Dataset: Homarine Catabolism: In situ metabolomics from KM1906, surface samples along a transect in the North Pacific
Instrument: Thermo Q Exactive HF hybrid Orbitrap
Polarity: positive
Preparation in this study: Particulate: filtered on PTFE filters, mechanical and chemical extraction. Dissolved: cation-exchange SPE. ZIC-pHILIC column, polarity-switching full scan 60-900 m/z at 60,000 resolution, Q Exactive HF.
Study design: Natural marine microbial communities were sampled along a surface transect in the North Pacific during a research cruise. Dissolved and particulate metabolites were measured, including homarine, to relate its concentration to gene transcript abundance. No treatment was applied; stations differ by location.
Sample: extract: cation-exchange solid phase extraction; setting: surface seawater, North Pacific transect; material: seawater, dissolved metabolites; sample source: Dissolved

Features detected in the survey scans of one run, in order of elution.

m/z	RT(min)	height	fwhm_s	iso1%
274.959	20.30	1.4e4	17	-
97.040	20.31	6.7e4	23	-
96.056	20.31	4.9e4	16	-
424.264	20.31	2.0e4	57	-
141.051	20.33	6.1e4	33	-
274.894	20.33	3.1e4	105	-
143.107	20.33	1.8e4	68	-
210.197	20.33	1.8e4	10	-
111.081	20.33	1.7e4	7	-
77.039	20.34	5.7e4	27	-
207.018	20.34	1.8e4	122	-
144.081	20.34	1.7e4	11	-
106.066	20.34	1.5e4	9	-
108.081	20.36	2.2e4	45	-
300.928	20.36	1.8e4	8	-
110.060	20.36	1.6e4	108	-
172.116	20.36	1.6e4	39	-
188.948	20.36	1.6e4	7	-
142.086	20.36	1.5e4	13	-
156.077	20.36	1.5e4	25	-
125.006	20.36	1.4e4	6	-
200.968	20.37	2.4e4	85	-
108.045	20.37	1.7e4	11	-
176.962	20.37	1.6e4	21	-
208.935	20.39	3.8e4	68	-
232.114	20.39	1.9e4	5	-
374.857	20.39	1.7e4	19	-
67.042	20.39	1.5e4	74	-
120.072	20.39	1.5e4	37	-
333.056	20.41	2.3e4	50	-
233.968	20.41	1.9e4	49	-
453.881	20.41	1.8e4	99	-
421.873	20.41	1.6e4	22	-
72.045	20.41	1.5e4	19	-
95.019	20.42	2.9e4	99	-
124.041	20.42	2.2e4	31	-
164.971	20.42	1.7e4	55	-
502.881	20.44	2.4e4	87	-
183.102	20.44	1.9e4	156	-
215.164	20.44	1.6e4	8	-
506.853	20.44	1.6e4	61	-
174.113	20.45	1.5e4	22	-
120.973	20.47	5.9e4	197	-
399.028	20.47	1.7e4	6	-
239.128	20.47	1.6e4	61	-
179.011	20.47	1.5e4	4	-
199.169	20.48	3.1e4	48	-
424.264	20.48	1.5e4	13	-
230.916	20.50	2.9e4	79	-
178.986	20.50	2.6e4	89	-
73.065	20.50	1.5e4	13	-
91.030	20.50	1.5e4	19	-
77.039	20.51	6.4e4	35	-
335.945	20.51	1.5e4	20	-
108.045	20.53	1.7e4	6	-
230.140	20.53	1.6e4	69	-
114.055	20.53	1.6e4	5	-
180.940	20.54	1.6e4	40	-
128.071	20.58	1.5e4	8	-
171.960	20.59	2.1e4	45	-
398.913	20.59	1.5e4	6	-
447.347	20.59	1.5e4	11	-
298.902	20.61	2.1e4	39	-
212.212	20.61	1.6e4	34	-
91.030	20.62	1.6e4	24	-
182.027	20.62	1.5e4	31	-
152.128	20.64	2.0e4	112	-
399.028	20.64	1.9e4	8	-
380.859	20.64	1.8e4	23	-
179.011	20.64	1.8e4	9	-
125.096	20.64	1.5e4	51	-
303.903	20.67	1.6e4	16	-
119.086	20.67	1.4e4	7	-
128.082	20.67	1.4e4	27	-
473.898	20.70	1.6e4	18	-
140.107	20.70	1.6e4	13	-
159.065	20.72	1.8e4	32	-
198.944	20.72	1.6e4	18	-
274.959	20.72	1.5e4	24	-
102.034	20.73	1.8e4	15	-
176.962	20.73	1.7e4	39	-
346.982	20.75	2.7e4	109	-
124.042	20.75	2.2e4	8	-
141.051	20.78	6.5e4	7	-
552.871	20.78	2.1e4	20	-
198.950	20.78	2.0e4	77	-
211.062	20.78	1.9e4	53	-
211.170	20.78	1.5e4	7	-
289.249	20.78	1.5e4	12	-
71.050	20.79	1.9e4	119	-
309.041	20.79	1.5e4	26	-
356.881	20.81	4.6e4	163	-
373.946	20.81	2.4e4	25	-
502.881	20.81	2.1e4	64	-
256.984	20.81	1.8e4	98	-
84.045	20.81	1.5e4	36	-
182.024	20.81	1.5e4	7	-
299.943	20.82	1.5e4	17	-
153.091	20.84	2.2e4	50	-
163.033	20.84	1.5e4	11	-
170.097	20.84	1.4e4	17	-
378.902	20.85	3.7e4	136	-
218.984	20.85	2.0e4	170	-
122.007	20.87	6.9e4	226	-
526.884	20.87	1.5e4	6	-
447.927	20.87	1.5e4	7	-
125.038	20.89	3.5e4	232	-
475.893	20.89	1.5e4	17	-
204.913	20.90	1.7e4	15	-
124.041	20.92	2.8e4	11	-
174.113	20.92	1.7e4	69	-
257.968	20.92	1.5e4	20	-
148.112	20.95	1.8e4	69	-
227.256	20.96	2.0e4	13	-
336.326	20.96	1.6e4	9	-
221.017	20.96	1.5e4	18	-
322.867	20.98	1.8e4	47	-
115.076	20.99	2.0e4	72	-
173.081	20.99	1.8e4	21	-
159.022	20.99	1.8e4	21	-
97.051	20.99	1.7e4	14	-
239.932	20.99	1.7e4	95	-
265.177	20.99	1.5e4	25	-
452.881	21.01	7.5e4	153	-
107.967	21.01	2.3e4	198	-
166.065	21.01	2.2e4	87	-
352.921	21.01	1.8e4	40	-
125.108	21.01	1.6e4	12	-
274.944	21.01	1.6e4	59	-
143.107	21.01	1.5e4	30	-
77.039	21.03	4.9e4	12	-
311.945	21.03	2.3e4	61	-
496.872	21.03	2.2e4	51	-
379.902	21.03	2.0e4	9	-
362.929	21.03	1.7e4	34	-
102.034	21.03	1.6e4	7	-
101.035	21.04	1.6e4	23	-
86.097	21.04	1.6e4	32	-
109.065	21.04	1.5e4	56	-
140.959	21.07	6.0e4	233	-
297.960	21.07	3.3e4	103	-
101.060	21.07	2.1e4	105	-
180.940	21.07	1.8e4	70	-
109.076	21.07	1.8e4	21	-
188.942	21.07	1.8e4	61	-
127.075	21.07	1.8e4	60	-
111.040	21.07	1.7e4	23	-
398.913	21.07	1.7e4	34	-
195.122	21.07	1.6e4	27	-
216.160	21.07	1.4e4	10	-
198.001	21.10	3.1e4	63	-
462.147	21.10	2.1e4	88	-
420.332	21.10	1.7e4	143	-
218.936	21.12	8.4e4	232	-
94.046	21.12	1.9e4	25	-
169.086	21.12	1.6e4	80	-
93.045	21.13	1.6e4	12	-
151.097	21.13	1.5e4	34	-
416.374	21.17	1.4e4	25	-
414.837	21.18	2.6e4	21	-
250.051	21.20	3.2e4	116	-
370.982	21.20	2.3e4	41	-
217.950	21.20	2.2e4	144	-
280.984	21.20	1.7e4	18	-
259.916	21.23	2.4e4	27	-
124.042	21.23	2.2e4	28	-
335.978	21.23	1.9e4	40	-
139.075	21.23	1.7e4	88	-
181.939	21.24	3.1e4	25	-
336.860	21.24	3.0e4	29	-
506.852	21.24	1.9e4	40	-
404.859	21.24	1.7e4	71	-
222.966	21.26	1.8e4	23	-
296.927	21.26	1.7e4	88	-
169.122	21.27	2.2e4	89	-
159.065	21.27	1.8e4	58	-
232.114	21.29	2.0e4	21	-
211.062	21.29	1.8e4	11	-
182.165	21.29	1.7e4	53	-
356.280	21.29	1.7e4	91	-
198.944	21.29	1.6e4	25	-
127.112	21.29	1.4e4	8	-
183.939	21.31	1.6e4	17	-
355.368	21.31	1.6e4	37	-
100.051	21.32	2.0e4	64	-
179.064	21.32	1.6e4	28	-
182.027	21.32	1.5e4	12	-
279.903	21.34	2.2e4	148	-
140.107	21.34	1.6e4	38	-
249.185	21.35	1.5e4	20	-
274.994	21.35	1.5e4	7	-
120.024	21.37	2.2e4	67	-
165.068	21.37	1.7e4	21	-
143.107	21.37	1.7e4	12	-
195.975	21.37	1.7e4	22	-
299.943	21.37	1.6e4	26	-
258.916	21.37	1.5e4	19	-
77.039	21.38	4.7e4	10	-
314.886	21.38	2.4e4	22	-
82.014	21.38	1.5e4	47	-
340.268	21.38	1.5e4	46	-
479.863	21.40	2.0e4	23	-
315.921	21.41	3.5e4	42	-
236.898	21.41	2.4e4	48	-
313.996	21.41	2.0e4	48	-
230.175	21.41	1.8e4	79	-
316.188	21.41	1.8e4	29	-
233.123	21.41	1.7e4	24	-
70.041	21.43	2.1e4	13	-
105.034	21.43	1.8e4	64	-
447.926	21.43	1.4e4	26	-
89.035	21.45	3.0e4	269	-
173.081	21.45	1.6e4	27	-
309.041	21.46	1.5e4	49	-
141.051	21.48	6.6e4	24	-
292.908	21.48	1.8e4	44	-
220.925	21.49	7.1e4	206	-
375.938	21.49	6.5e4	102	-
116.002	21.49	5.1e4	98	-
197.017	21.49	3.1e4	69	-
380.859	21.49	2.0e4	53	-
97.065	21.49	1.8e4	125	-
220.920	21.49	1.5e4	34	-
274.274	21.49	1.5e4	20	-
136.950	21.51	7.7e4	107	-
184.920	21.51	3.1e4	9	-
102.055	21.51	1.5e4	42	-
418.894	21.52	4.3e4	48	-
106.972	21.52	3.0e4	42	-
103.087	21.52	2.7e4	14	-
198.149	21.52	2.1e4	38	-
273.960	21.52	2.0e4	103	-
124.097	21.52	1.8e4	119	-
249.185	21.52	1.7e4	6	-
78.956	21.54	4.5e4	200	-
105.043	21.54	3.5e4	55	-
124.041	21.54	2.8e4	27	-
212.212	21.54	1.7e4	51	-
128.093	21.54	1.5e4	104	-
412.889	21.54	1.5e4	11	-
130.061	21.55	2.2e4	105	-
322.867	21.57	2.5e4	20	-
98.061	21.57	1.8e4	89	-
380.874	21.57	1.7e4	36	-
211.062	21.58	2.0e4	30	-
262.900	21.58	1.5e4	21	-
227.260	21.60	1.8e4	7	-
101.035	21.62	1.9e4	30	-
126.053	21.62	1.6e4	14	-
233.968	21.62	1.4e4	34	-
228.105	21.63	1.7e4	26	-
143.011	21.63	1.4e4	27	-
109.102	21.65	2.7e4	207	-
75.094	21.65	1.7e4	55	-
108.081	21.65	1.6e4	20	-
165.068	21.65	1.6e4	13	-
164.921	21.66	4.3e4	226	-
187.126	21.66	2.6e4	47	-
188.128	21.66	1.8e4	56	-
227.257	21.66	1.8e4	41	-
182.165	21.66	1.4e4	34	-
240.919	21.68	6.2e4	171	-
89.060	21.68	1.8e4	25	-
212.165	21.68	1.7e4	11	-
209.154	21.68	1.6e4	20	-
280.984	21.69	1.5e4	20	-
226.904	21.71	2.6e4	20	-
171.102	21.71	2.0e4	64	-
462.147	21.71	1.5e4	11	-
119.040	21.72	3.9e4	134	-
159.022	21.72	2.4e4	12	-
70.041	21.72	2.0e4	20	-
233.122	21.72	1.9e4	22	-
137.057	21.72	1.9e4	12	-
97.051	21.72	1.7e4	15	-
302.882	21.72	1.6e4	66	-
202.933	21.74	3.5e4	64	-
127.087	21.74	2.1e4	20	-
113.046	21.74	1.6e4	15	-
249.185	21.74	1.6e4	12	-
179.064	21.74	1.6e4	14	-
182.027	21.74	1.5e4	23	-
101.080	21.74	1.4e4	16	-
178.123	21.76	1.8e4	144	-
144.081	21.76	1.6e4	14	-
96.081	21.79	7.4e4	13	-
148.112	21.79	1.9e4	22	-
149.117	21.79	1.5e4	11	-
247.091	21.79	1.5e4	22	-
250.892	21.80	3.6e4	38	-
129.957	21.80	3.4e4	51	-
380.900	21.80	3.2e4	19	-
212.936	21.80	3.0e4	59	-
536.864	21.80	2.9e4	62	-
124.041	21.80	2.2e4	19	-
300.885	21.82	5.8e4	205	-
340.882	21.82	3.8e4	31	-
186.912	21.82	3.7e4	62	-
280.911	21.82	1.7e4	53	-
438.843	21.83	3.7e4	19	-
526.884	21.83	2.6e4	11	-
208.939	21.83	2.1e4	20	-
290.884	21.83	1.9e4	17	-
221.017	21.83	1.8e4	42	-
86.097	21.83	1.7e4	20	-
151.112	21.85	1.8e4	51	-
128.082	21.85	1.7e4	59	-
178.903	21.85	1.6e4	20	-
204.913	21.86	1.7e4	15	-
252.046	21.88	3.5e4	19	-
246.923	21.88	2.0e4	10	-
256.984	21.88	1.9e4	37	-
352.922	21.88	1.7e4	7	-
264.890	21.88	1.7e4	48	-
67.042	21.88	1.5e4	15	-
265.177	21.90	1.9e4	32	-
374.904	21.91	5.6e4	103	-
242.907	21.91	3.3e4	62	-
226.937	21.91	2.9e4	37	-
124.042	21.91	2.4e4	9	-
358.919	21.91	2.4e4	19	-
218.895	21.91	2.4e4	12	-
146.926	21.91	2.0e4	38	-
296.918	21.93	5.9e4	48	-
141.051	21.93	5.8e4	20	-
274.937	21.93	3.5e4	29	-
378.863	21.93	2.6e4	11	-
464.883	21.93	2.2e4	11	-
130.958	21.93	2.1e4	41	-
141.091	21.93	1.8e4	23	-
308.886	21.94	4.0e4	35	-
374.857	21.94	2.7e4	31	-
252.929	21.94	2.6e4	49	-
266.915	21.94	1.7e4	31	-
109.076	21.94	1.6e4	38	-
506.853	21.94	1.5e4	17	-
